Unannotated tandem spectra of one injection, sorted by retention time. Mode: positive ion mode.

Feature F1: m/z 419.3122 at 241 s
[123.085,5.9];[139.116,4.2];[167.122,4.2];[275.181,5.7];[277.170,3.7];[289.132,5.3];[293.260,4.0];[301.087,3.6];[305.093,5.2];[319.228,4.5];[331.301,7.1];[347.190,4.3];[359.248,16.6];[361.199,5.6];[363.208,3.9];[373.328,12.3];[375.340,6.3];[383.292,14.0];[391.380,5.5];[401.259,100.0];[402.204,45.5];[402.879,4.3]

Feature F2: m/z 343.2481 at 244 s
[171.128,17.7];[189.115,1.1];[195.174,1.1];[199.154,3.5];[221.211,1.1];[239.234,4.8];[243.102,7.3];[255.182,2.4];[257.208,100.0];[267.257,1.4];[269.186,1.8];[283.246,2.9];[284.191,4.5];[285.185,21.6];[297.202,2.0];[299.288,1.9];[307.170,1.2];[325.237,7.6];[326.329,1.5]

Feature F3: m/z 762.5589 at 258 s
[159.124,4.0];[189.086,5.1];[203.134,14.1];[247.077,2.4];[249.194,2.3];[261.147,3.4];[293.233,2.6];[305.166,4.9];[307.182,3.2];[349.207,3.3];[351.230,2.5];[363.398,2.4];[365.209,2.1];[407.276,4.0];[409.252,2.5];[451.395,3.0];[465.353,2.1];[509.394,2.5];[553.307,2.4];[727.522,18.6];[743.869,2.1];[745.489,100.0]

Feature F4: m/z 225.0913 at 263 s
[111.109,1.1];[123.157,2.6];[137.148,1.7];[143.027,1.1];[149.178,1.5];[165.085,32.8];[167.142,1.1];[179.179,8.4];[181.098,1.4];[183.235,2.5];[193.124,2.0];[197.104,100.0];[207.150,18.6]

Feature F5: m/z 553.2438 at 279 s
[293.138,3.6];[307.097,4.3];[309.156,6.6];[323.060,5.4];[325.183,4.0];[351.286,3.5];[365.132,5.9];[421.259,3.5];[423.318,14.5];[439.214,4.7];[465.244,7.6];[467.312,3.6];[479.288,3.8];[493.219,11.4];[495.147,100.0];[495.834,4.8];[507.160,4.2];[517.366,5.9];[518.223,3.7];[534.508,4.6];[535.372,23.7];[536.411,4.3]

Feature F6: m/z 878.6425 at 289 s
[189.092,3.0];[203.104,18.0];[217.094,5.5];[249.180,4.2];[261.229,5.5];[293.133,3.1];[305.101,6.0];[307.219,5.0];[319.207,4.1];[349.145,4.0];[351.236,3.9];[363.175,6.5];[365.204,3.6];[407.260,3.6];[409.184,4.4];[421.256,3.0];[465.381,5.2];[467.331,3.2];[567.374,3.6];[669.483,3.0];[860.772,10.3];[861.651,100.0]

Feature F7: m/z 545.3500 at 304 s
[329.218,8.1];[355.214,8.5];[371.283,8.1];[413.231,7.8];[415.212,19.6];[447.234,7.8];[457.211,14.3];[468.393,20.6];[469.401,21.6];[478.428,10.4];[485.268,27.0];[486.521,23.2];[487.720,60.9];[488.474,23.9];[499.444,10.1];[501.109,11.9];[509.358,11.1];[510.378,28.3];[526.395,9.3];[527.378,100.0];[528.287,51.7];[536.346,15.6]

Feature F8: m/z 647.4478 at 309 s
[271.248,12.6];[321.173,13.1];[343.404,21.4];[369.243,13.7];[433.403,13.5];[477.104,15.7];[517.494,70.2];[545.563,14.6];[547.496,16.3];[559.396,19.9];[571.478,50.7];[573.440,13.9];[580.671,14.8];[587.321,42.2];[588.883,13.1];[589.531,21.7];[603.404,15.9];[611.775,23.8];[612.697,14.0];[629.437,100.0];[630.488,67.2];[638.765,67.8]

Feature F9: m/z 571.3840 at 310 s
[171.097,1.7];[229.157,5.0];[257.211,9.4];[297.232,3.7];[315.258,4.9];[325.254,1.2];[343.290,4.1];[399.252,4.1];[427.310,19.1];[467.373,2.9];[485.345,75.0];[495.398,1.1];[513.390,100.0];[514.021,2.5];[553.392,7.8];[571.388,2.3]

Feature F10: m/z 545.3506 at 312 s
[230.136,10.1];[255.236,10.6];[323.184,11.3];[339.138,10.9];[372.273,17.8];[415.173,16.2];[444.380,10.5];[445.307,13.0];[457.284,11.9];[467.514,10.1];[469.388,32.5];[478.538,17.5];[485.188,42.3];[486.400,15.3];[487.418,28.5];[488.453,26.3];[489.206,14.9];[499.348,15.6];[501.403,13.0];[510.260,44.2];[527.294,100.0];[528.276,59.8]

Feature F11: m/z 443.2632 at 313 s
[157.051,5.3];[169.051,3.0];[171.180,8.7];[187.105,10.8];[201.125,2.7];[211.130,3.4];[215.118,19.3];[225.169,2.7];[229.130,60.9];[243.148,100.0];[255.267,6.2];[257.203,80.8];[261.221,3.1];[297.206,38.1];[311.255,15.5];[315.196,2.6];[329.256,5.7];[357.233,15.2];[385.193,30.6];[407.262,5.0];[425.274,22.0];[426.345,4.8]

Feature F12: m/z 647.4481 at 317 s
[321.294,12.8];[357.283,17.9];[362.103,15.6];[371.348,13.4];[388.126,11.7];[456.024,12.8];[459.451,15.6];[461.137,11.2];[470.573,11.6];[471.315,11.6];[517.360,58.0];[518.369,14.0];[559.517,13.3];[571.337,44.1];[576.490,17.7];[587.410,28.2];[589.237,27.3];[601.328,11.8];[602.155,26.7];[612.569,35.5];[629.528,50.9];[630.478,100.0]

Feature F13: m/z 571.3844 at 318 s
[171.106,1.7];[229.124,4.3];[257.178,8.3];[297.184,3.1];[315.191,4.3];[325.307,1.2];[343.229,3.2];[399.235,2.1];[427.257,19.9];[467.324,2.2];[485.307,61.6];[513.335,100.0];[514.231,1.3];[553.375,6.1];[571.382,1.4]

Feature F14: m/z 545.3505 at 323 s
[285.166,8.1];[320.909,7.7];[357.177,9.1];[372.345,7.9];[415.353,17.3];[431.306,10.3];[444.652,13.9];[445.425,11.7];[446.293,9.7];[457.225,16.0];[469.351,12.3];[478.026,13.3];[478.707,81.1];[484.819,10.8];[485.443,14.2];[487.334,28.1];[489.231,10.3];[501.357,12.1];[509.362,15.7];[510.344,21.9];[527.375,100.0];[528.345,75.1]

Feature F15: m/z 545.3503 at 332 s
[173.156,11.8];[341.172,8.4];[343.262,12.2];[345.180,11.5];[367.296,9.3];[373.238,17.2];[413.205,15.7];[417.397,10.5];[431.342,10.1];[443.182,8.4];[445.285,11.2];[459.122,10.7];[460.139,8.8];[471.217,15.9];[485.287,26.9];[486.906,10.2];[499.266,12.7];[500.921,12.8];[510.397,29.0];[527.294,100.0];[528.234,70.2];[536.037,10.1]

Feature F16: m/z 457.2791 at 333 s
[125.050,7.1];[143.086,3.8];[157.135,2.3];[171.107,11.2];[183.164,5.1];[193.109,2.5];[201.115,16.7];[211.205,6.9];[229.142,59.5];[239.197,2.5];[243.171,27.1];[257.201,33.1];[269.171,8.2];[297.180,20.8];[311.223,2.4];[327.180,2.3];[371.226,73.6];[381.281,2.8];[399.219,100.0];[421.278,13.4];[439.251,36.6];[440.278,2.6]

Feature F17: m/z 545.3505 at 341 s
[155.037,19.8];[188.208,14.1];[251.255,24.4];[269.309,15.2];[273.179,13.1];[327.231,20.2];[328.354,28.3];[355.208,14.7];[364.169,15.0];[372.333,16.7];[413.281,15.5];[415.341,20.4];[443.251,15.2];[444.677,45.2];[445.438,38.5];[446.409,15.9];[454.271,15.0];[485.413,37.9];[487.325,24.4];[510.388,34.4];[527.343,100.0];[528.367,78.9]

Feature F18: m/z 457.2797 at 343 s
[115.040,1.2];[171.122,5.3];[201.109,6.9];[221.155,1.5];[239.201,1.8];[257.185,100.0];[275.159,2.0];[325.263,12.8];[343.245,5.4];[371.305,1.0];[421.284,1.1];[439.318,2.4]

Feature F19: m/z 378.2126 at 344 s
[97.086,51.4];[99.118,35.4];[101.109,30.7];[109.048,15.0];[111.145,24.1];[113.084,48.4];[115.149,53.8];[123.129,36.9];[141.075,39.8];[142.102,21.4];[155.165,19.1];[157.142,34.7];[171.091,22.8];[230.967,18.6];[248.148,51.1];[332.307,13.6];[342.391,26.4];[343.248,18.5];[359.374,16.2];[360.235,100.0];[361.202,75.6];[369.679,17.9]

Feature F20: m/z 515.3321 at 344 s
[108.958,5.8];[121.046,4.6];[123.042,17.7];[125.095,5.5];[137.058,6.2];[195.101,7.0];[209.254,4.8];[211.094,6.9];[237.112,11.9];[253.106,7.6];[269.131,5.2];[291.864,4.8];[311.144,8.3];[340.825,6.2];[431.795,13.1];[432.804,7.4];[456.802,100.0];[470.693,4.8];[513.610,5.2]

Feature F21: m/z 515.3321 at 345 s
[239.090,8.6];[253.146,12.4];[255.140,13.2];[257.208,8.4];[269.126,12.5];[311.160,10.4];[325.268,11.2];[369.221,11.2];[383.253,13.2];[385.174,30.2];[427.209,21.2];[428.270,35.7];[429.372,8.4];[441.222,9.4];[455.180,30.9];[457.455,39.1];[469.439,12.1];[479.314,16.2];[480.376,12.3];[496.496,12.9];[497.333,100.0];[498.325,61.3]

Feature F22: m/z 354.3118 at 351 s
[103.101,22.5];[123.124,6.0];[172.185,4.4];[175.224,9.1];[181.189,6.9];[195.122,6.8];[222.241,5.2];[223.201,6.6];[238.141,5.7];[239.172,6.2];[265.957,8.3];[267.140,7.0];[294.240,16.0];[295.171,7.1];[296.292,12.6];[308.258,15.7];[309.257,8.0];[318.287,12.8];[319.323,7.9];[326.360,4.6];[336.235,100.0];[337.274,33.7]

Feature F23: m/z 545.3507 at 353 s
[123.139,11.6];[241.162,11.7];[311.363,11.2];[328.312,11.1];[373.054,11.5];[383.229,16.2];[385.120,24.2];[404.356,13.0];[412.917,11.7];[415.142,49.1];[425.282,14.3];[432.719,12.4];[457.406,11.7];[485.350,23.4];[487.418,25.4];[494.605,13.7];[501.305,17.3];[509.318,14.2];[510.385,36.3];[527.216,100.0];[528.195,75.6];[537.124,20.9]

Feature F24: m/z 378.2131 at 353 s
[99.026,71.1];[101.132,42.0];[113.117,38.4];[115.081,44.8];[123.108,64.6];[141.133,29.7];[142.136,17.0];[155.186,15.6];[157.113,37.5];[171.163,12.0];[191.144,13.6];[220.862,22.3];[248.194,31.8];[273.339,21.8];[304.223,11.7];[318.156,14.5];[332.241,12.6];[336.386,14.2];[343.222,26.5];[360.304,100.0];[361.191,89.0];[363.302,18.9]

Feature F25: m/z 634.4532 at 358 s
[461.358,1.3];[513.305,1.5];[573.884,1.0];[576.827,1.0];[599.478,100.0];[616.404,4.2];[617.481,52.8]

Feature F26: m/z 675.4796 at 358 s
[353.355,10.3];[369.183,12.3];[371.054,16.3];[487.453,18.6];[505.408,10.0];[516.872,11.3];[545.358,13.6];[561.277,10.3];[571.374,18.0];[591.534,17.3];[599.366,66.7];[609.262,22.4];[615.434,14.1];[617.499,16.2];[624.852,11.2];[631.340,14.4];[639.469,9.9];[640.527,18.6];[644.761,15.0];[657.326,48.0];[658.411,100.0];[664.513,18.5]

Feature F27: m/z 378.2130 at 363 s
[95.133,12.7];[97.120,66.8];[99.037,72.6];[101.124,26.3];[111.122,21.8];[113.083,41.6];[115.099,71.0];[123.119,50.7];[137.143,13.2];[139.109,12.8];[141.036,32.3];[142.185,9.4];[155.146,11.6];[157.049,37.6];[159.199,9.2];[248.073,39.8];[318.245,14.8];[322.113,9.9];[343.236,35.7];[359.393,12.1];[360.268,100.0];[361.158,60.6]

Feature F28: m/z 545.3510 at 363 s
[97.958,9.1];[99.956,9.6];[104.107,65.2];[105.110,26.6];[109.843,11.0];[123.042,16.3];[184.073,100.0];[185.077,48.5];[186.078,49.1];[282.252,10.7];[396.076,13.7];[417.668,10.8];[527.328,14.1]

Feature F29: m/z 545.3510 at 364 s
[184.071,14.8];[185.093,8.1];[186.096,3.0];[266.191,3.9];[309.256,3.0];[343.204,3.0];[369.335,4.3];[415.259,6.1];[431.327,3.0];[469.305,2.7];[470.109,3.1];[471.221,2.6];[485.250,5.9];[487.218,8.1];[499.278,3.0];[509.785,5.1];[510.518,4.9];[525.490,4.0];[526.291,80.3];[527.323,100.0];[528.369,19.8];[536.285,2.7]

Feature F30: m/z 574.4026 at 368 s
[157.144,1.0];[229.854,1.2];[401.338,1.8];[459.106,1.0];[466.531,3.2];[473.455,2.1];[481.123,100.0];[481.897,23.4];[497.389,1.6];[499.395,1.2];[502.040,3.3];[507.501,3.8];[514.344,1.6];[523.283,1.3];[529.525,1.1];[538.281,1.2];[539.346,6.8];[555.370,1.3];[556.516,4.0];[557.331,11.8];[565.113,5.8];[574.403,6.4]

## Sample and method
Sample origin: Homo sapiens
MS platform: LTQ Velos ETD
Study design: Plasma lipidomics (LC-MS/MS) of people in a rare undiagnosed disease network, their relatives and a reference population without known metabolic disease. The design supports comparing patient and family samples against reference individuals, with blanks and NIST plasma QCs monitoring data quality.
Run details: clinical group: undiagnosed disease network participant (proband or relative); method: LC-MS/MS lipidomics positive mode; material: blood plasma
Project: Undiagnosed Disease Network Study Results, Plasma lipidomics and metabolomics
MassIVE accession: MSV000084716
